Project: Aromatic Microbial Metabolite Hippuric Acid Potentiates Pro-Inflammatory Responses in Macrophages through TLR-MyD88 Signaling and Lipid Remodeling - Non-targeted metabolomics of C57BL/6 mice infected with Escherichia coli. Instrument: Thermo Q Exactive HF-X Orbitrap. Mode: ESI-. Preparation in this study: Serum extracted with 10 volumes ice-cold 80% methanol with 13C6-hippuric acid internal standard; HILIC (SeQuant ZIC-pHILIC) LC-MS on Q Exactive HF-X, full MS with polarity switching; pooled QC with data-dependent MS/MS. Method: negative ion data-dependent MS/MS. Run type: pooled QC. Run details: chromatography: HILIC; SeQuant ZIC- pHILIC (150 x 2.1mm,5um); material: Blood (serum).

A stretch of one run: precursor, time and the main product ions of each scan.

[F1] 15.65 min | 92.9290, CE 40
65.0395:87 74.9908:43 76.9876:28 92.9289:100

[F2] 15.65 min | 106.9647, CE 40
76.9801:39 78.9591:100 79.1095:25

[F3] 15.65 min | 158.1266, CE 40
78.9590:100 79.9633:13 80.9632:12 130.0658:4 133.0154:4 148.8988:5 158.1267:37

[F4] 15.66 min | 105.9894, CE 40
59.9962:100 78.9589:28 94.3978:18

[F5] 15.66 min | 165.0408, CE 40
74.9907:10 100.0252:5 121.0294:55 149.0095:100 165.0410:24

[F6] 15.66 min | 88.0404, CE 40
78.9590:100 80.9632:89 88.0403:91

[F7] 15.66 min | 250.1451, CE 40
77.1046:4 78.9590:41 178.0515:8 216.8514:20 217.8477:6 231.8745:32 232.8727:12 244.8555:7 250.1450:100

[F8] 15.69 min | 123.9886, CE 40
78.9589:100 93.9219:57 100.0511:53

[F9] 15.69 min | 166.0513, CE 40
79.9574:60 80.9650:3 136.0530:4 166.0542:100

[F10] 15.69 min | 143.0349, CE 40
80.4249:94 129.2678:100

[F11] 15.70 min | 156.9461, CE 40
78.9590:100 156.9461:83

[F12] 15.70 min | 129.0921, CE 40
58.4977:23 60.9111:22 63.2707:21 64.4111:21 129.0919:100

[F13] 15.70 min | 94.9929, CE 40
76.9700:100 78.9590:15 94.9917:9

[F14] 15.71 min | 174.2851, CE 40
78.9590:42 156.9461:100

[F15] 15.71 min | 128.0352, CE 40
62.1071:41 72.8841:45 83.5662:45 128.0352:100

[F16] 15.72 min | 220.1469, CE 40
55.0441:2 98.9525:1 139.1404:2 148.0533:7 205.1234:30 220.1477:100

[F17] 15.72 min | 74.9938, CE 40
54.5626:4 59.9672:52 74.9900:26 74.9944:100

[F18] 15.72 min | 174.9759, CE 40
78.9590:44 156.9461:100

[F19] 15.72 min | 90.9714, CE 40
59.9671:7 74.9908:100

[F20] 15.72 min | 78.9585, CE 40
78.9189:1 78.9590:100

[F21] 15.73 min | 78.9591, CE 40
78.9188:1 78.9590:100

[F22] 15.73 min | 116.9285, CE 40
62.9178:6 66.2361:5 75.9000:6 100.9260:100

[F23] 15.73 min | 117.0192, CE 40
99.9258:100

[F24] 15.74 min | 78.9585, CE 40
78.9187:1 78.9590:100

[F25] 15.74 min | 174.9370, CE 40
78.9590:44 156.9461:100

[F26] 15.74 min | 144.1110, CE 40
61.2561:100 67.5043:91 69.7303:88 84.8075:91 144.1109:100

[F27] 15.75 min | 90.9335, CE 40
59.9671:6 74.9907:100 90.9336:35

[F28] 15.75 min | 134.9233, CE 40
90.9335:100 98.9979:83

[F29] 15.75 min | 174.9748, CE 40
78.9590:43 156.9462:100

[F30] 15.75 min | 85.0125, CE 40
52.4730:100 79.0624:76 80.1420:89 81.7355:71

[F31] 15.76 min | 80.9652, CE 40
78.9591:43 80.9652:100

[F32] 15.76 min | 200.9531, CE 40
52.9587:4 78.9588:17 90.8842:4 130.9253:5 156.0154:4 156.9461:100 200.9533:100

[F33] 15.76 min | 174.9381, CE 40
78.9590:43 156.9461:100

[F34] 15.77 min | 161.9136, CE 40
115.9208:100 144.1425:3 161.9134:11

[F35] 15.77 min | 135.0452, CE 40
75.9673:55 135.0454:100

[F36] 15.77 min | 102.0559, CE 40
54.3988:75 65.3212:93 78.3986:85 90.3676:99 102.0567:100

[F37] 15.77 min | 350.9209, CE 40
78.9590:23 156.9461:83 174.9567:100

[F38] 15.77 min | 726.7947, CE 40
78.9591:9 91.8636:4 101.8803:4 156.9461:9 170.1051:4 174.9577:6 176.1379:4 185.1160:4 264.8733:4 278.8693:15 338.8599:11 356.8578:42 374.8691:100 485.0882:5 550.8343:16

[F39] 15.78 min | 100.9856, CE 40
56.9955:100 60.9930:72 73.0296:72

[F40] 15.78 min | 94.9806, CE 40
69.4710:4 77.9696:100

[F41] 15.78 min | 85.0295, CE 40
51.5323:40 85.0293:100

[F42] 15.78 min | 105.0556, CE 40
69.9109:100

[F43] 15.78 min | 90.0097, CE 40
88.4309:4 90.0098:100

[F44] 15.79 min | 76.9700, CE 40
50.9799:1 59.9671:2 59.9852:2 76.9701:100

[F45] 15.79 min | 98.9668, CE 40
51.1873:100 57.4570:91 83.2641:95 88.4255:95

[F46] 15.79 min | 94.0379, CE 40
59.2057:3 66.0349:7 69.2848:3 75.1590:3 76.9700:12 88.3861:3 94.0379:100

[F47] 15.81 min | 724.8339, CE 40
78.9590:13 156.9458:83 162.8363:8 174.9571:100 227.1601:8 350.9216:12 354.8788:14 372.8971:56 499.4965:10

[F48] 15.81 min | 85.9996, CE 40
67.5511:11 85.9996:100

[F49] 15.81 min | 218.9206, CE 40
78.9591:100 203.1444:8

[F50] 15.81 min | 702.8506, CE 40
130.9526:16 137.8457:17 138.9397:17 156.9464:73 174.9566:100 350.9189:44 634.6624:21

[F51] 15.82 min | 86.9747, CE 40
78.9590:100

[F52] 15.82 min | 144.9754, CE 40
52.9300:87 60.0645:85 60.8927:92 72.6191:92 94.7185:100 96.4647:87 141.2800:90

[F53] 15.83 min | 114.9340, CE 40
65.9111:3 71.0500:4 97.9314:24 114.9341:100

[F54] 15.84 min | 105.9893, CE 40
52.9292:16 59.9963:100 66.9433:15 78.9590:24

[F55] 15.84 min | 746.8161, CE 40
78.9591:15 104.8543:6 156.9462:81 174.9567:100 261.7839:9 304.2554:8 372.9036:12 394.8797:39 631.0791:7 682.0223:9

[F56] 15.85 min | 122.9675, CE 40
60.3949:72 61.1656:61 72.4826:58 76.3984:69 78.9594:100 107.4090:66

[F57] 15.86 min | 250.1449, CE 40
78.9590:30 178.0510:7 216.8522:16 217.8484:6 231.8742:26 232.8723:11 244.8550:6 250.1451:100

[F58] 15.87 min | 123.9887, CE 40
71.1896:85 78.9585:100

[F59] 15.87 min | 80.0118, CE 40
58.4405:27 61.9882:100 73.2803:26

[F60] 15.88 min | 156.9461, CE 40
78.9590:100 156.9461:81
